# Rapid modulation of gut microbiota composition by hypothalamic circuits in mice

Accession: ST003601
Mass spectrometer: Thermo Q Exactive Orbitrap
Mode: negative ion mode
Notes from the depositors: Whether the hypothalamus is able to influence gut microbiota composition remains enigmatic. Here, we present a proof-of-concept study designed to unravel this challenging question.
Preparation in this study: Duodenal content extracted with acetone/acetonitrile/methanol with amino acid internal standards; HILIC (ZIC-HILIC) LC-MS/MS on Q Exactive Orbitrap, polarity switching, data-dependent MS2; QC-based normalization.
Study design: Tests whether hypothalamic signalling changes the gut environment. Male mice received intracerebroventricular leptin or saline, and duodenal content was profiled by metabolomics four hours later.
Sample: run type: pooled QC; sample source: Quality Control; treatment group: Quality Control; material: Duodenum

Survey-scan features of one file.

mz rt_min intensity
185.8665 14.35 6.2e4
264.9342 14.35 3.0e4
172.9588 14.41 1.2e5
194.9249 14.41 5.2e4
197.0674 14.41 4.1e4
134.0009 14.41 3.7e4
143.8661 14.41 3.4e4
138.8613 14.41 3.0e4
204.9250 14.41 2.4e4
236.9535 14.46 8.0e4
207.9191 14.46 8.0e4
142.9830 14.46 5.2e4
197.8905 14.46 5.2e4
240.9111 14.46 4.8e4
141.8691 14.46 3.8e4
214.8806 14.51 4.4e5
164.8371 14.51 2.3e5
174.0029 14.51 1.7e5
258.9156 14.51 1.4e5
191.8561 14.51 1.3e5
148.9713 14.51 9.6e4
161.8768 14.51 8.6e4
241.8992 14.51 7.3e4
181.9386 14.51 4.6e4
69.0095 14.51 4.0e4
227.1040 14.51 3.1e4
177.0413 14.51 2.9e4
68.9958 14.57 3.6e5
119.0362 14.57 5.6e4
146.9246 14.57 4.9e4
450.2861 14.57 3.4e4
71.0139 14.62 1.9e5
134.0505 14.62 9.0e4
91.0200 14.62 7.4e4
187.0985 14.62 6.5e4
159.0674 14.62 5.2e4
129.0328 14.62 4.9e4
173.0940 14.62 4.5e4
156.0676 14.62 3.9e4
146.0600 14.62 3.9e4
400.2790 14.62 3.3e4
156.0064 14.62 3.2e4
141.0319 14.62 3.0e4
178.9782 14.62 2.9e4
280.0354 14.68 7.5e4
245.0544 14.73 4.0e5
296.0516 14.73 3.2e5
411.1305 14.73 3.1e5
273.0200 14.73 2.2e5
218.0360 14.73 1.8e5
479.1176 14.73 9.8e4
274.0695 14.73 4.8e4
306.0413 14.73 3.9e4
267.1458 14.78 1.1e5
428.1205 14.78 8.1e4
82.9465 14.78 3.1e4
296.9817 14.84 8.5e4
313.0418 14.84 6.9e4
220.0330 14.84 4.8e4
373.9948 14.84 4.5e4
185.0133 14.84 4.1e4
90.9805 14.89 3.7e5
68.9958 14.89 3.1e5
155.0474 14.89 7.5e4
103.0048 14.89 5.5e4
91.0284 14.94 3.7e5
158.9795 14.94 1.1e5
364.0393 14.94 9.3e4
181.0377 14.94 5.3e4
194.1042 15.00 5.0e4
325.2385 15.00 3.7e4
280.0260 15.05 2.9e5
94.0121 15.05 6.8e4
348.0140 15.05 6.5e4
220.9627 15.05 3.0e4
98.9568 15.11 5.3e5
164.9485 15.11 5.1e5
237.8884 15.11 2.9e5
377.9935 15.11 2.2e5
124.9852 15.11 2.1e5
232.9321 15.11 1.9e5
218.9058 15.11 1.3e5
232.8835 15.11 1.2e5
229.9375 15.11 1.0e5
196.8857 15.11 1.0e5
238.8917 15.11 9.2e4
186.9303 15.11 9.0e4
399.9754 15.11 7.9e4
249.9423 15.11 6.4e4
144.9929 15.11 3.6e4
118.0241 15.11 3.5e4
126.9062 15.11 2.6e4
247.0308 15.16 4.0e5
181.9386 15.16 3.9e5
159.9663 15.16 1.4e5
182.9816 15.16 1.0e5
182.9808 15.16 9.0e4
191.0205 15.16 7.5e4
91.9910 15.16 7.1e4
88.9886 15.16 7.0e4
260.8732 15.16 5.1e4
92.0351 15.16 5.0e4
467.3014 15.16 4.8e4
216.9190 15.16 4.6e4
188.9825 15.16 4.0e4
264.8722 15.16 3.8e4
173.0101 15.16 3.6e4
114.0208 15.16 3.5e4
186.9344 15.16 2.9e4
311.2231 15.16 2.7e4
172.0989 15.16 2.5e4
154.9199 15.21 9.5e4
243.0237 15.21 9.0e4
257.8193 15.21 8.5e4
301.8873 15.21 4.9e4
114.9911 15.21 4.3e4
310.9318 15.21 3.9e4
362.8755 15.21 3.7e4
248.9220 15.27 3.0e5
134.8664 15.27 3.0e5
255.8223 15.27 7.8e4
118.9053 15.27 4.7e4
156.9167 15.27 4.1e4
247.9887 15.27 3.7e4
162.9835 15.27 3.6e4
68.9958 15.32 3.7e5
91.0281 15.32 3.5e5
173.0940 15.32 5.8e4
254.9170 15.32 4.8e4
451.2705 15.32 3.4e4
245.8949 15.37 5.2e4
217.9924 15.37 3.0e4
299.9194 15.37 2.2e4
157.9773 15.43 1.8e5
91.0133 15.43 1.1e5
152.9970 15.43 4.8e4
203.0056 15.43 3.4e4
91.0220 15.48 9.1e4
225.0002 15.48 4.1e4
146.9841 15.48 3.1e4
450.2851 15.48 2.6e4
116.9085 15.54 4.0e4
154.9294 15.54 3.5e4
183.0564 15.54 2.5e4
258.1821 15.59 1.1e5
148.9508 15.59 6.2e4
172.8688 15.59 5.4e4
294.9535 15.59 5.1e4
168.8881 15.59 5.1e4
286.1884 15.59 4.8e4
254.0152 15.59 4.7e4
194.9246 15.59 4.0e4
429.0881 15.59 3.8e4
240.9111 15.59 3.6e4
275.9058 15.59 3.3e4
170.8342 15.59 2.8e4
241.8992 15.64 2.0e5
161.8768 15.64 1.6e5
83.0256 15.64 1.3e5
158.8477 15.64 1.3e5
243.8993 15.64 1.2e5
147.9641 15.64 6.6e4
146.9729 15.64 5.6e4
215.8809 15.64 4.9e4
232.9230 15.64 4.2e4
188.8956 15.64 4.0e4
144.9246 15.64 4.0e4
216.8774 15.70 4.0e5
159.8797 15.70 3.0e5
180.9740 15.70 1.7e5
226.9665 15.70 1.7e5
209.9495 15.70 1.6e5
157.0129 15.70 1.4e5
141.8691 15.70 1.2e5
63.9925 15.70 9.1e4
186.8984 15.70 8.7e4
170.8718 15.70 7.7e4
166.8342 15.70 6.9e4
137.0256 15.70 6.9e4
188.9338 15.70 5.9e4
91.0309 15.70 5.7e4
163.8739 15.70 4.4e4
210.9412 15.70 4.0e4
145.9509 15.70 3.5e4
183.0052 15.70 3.2e4
68.9958 15.75 3.8e5
191.8560 15.75 3.3e5
159.9803 15.75 1.1e5
130.9849 15.75 9.0e4
243.9562 15.75 7.4e4
156.0676 15.75 7.0e4
197.8905 15.75 6.9e4
122.8955 15.75 6.5e4
62.9853 15.75 5.5e4
208.9616 15.75 4.0e4
130.0407 15.75 3.7e4
197.0675 15.75 3.7e4
126.8822 15.81 3.1e4
213.0888 15.86 2.7e4
185.8666 15.91 2.3e5
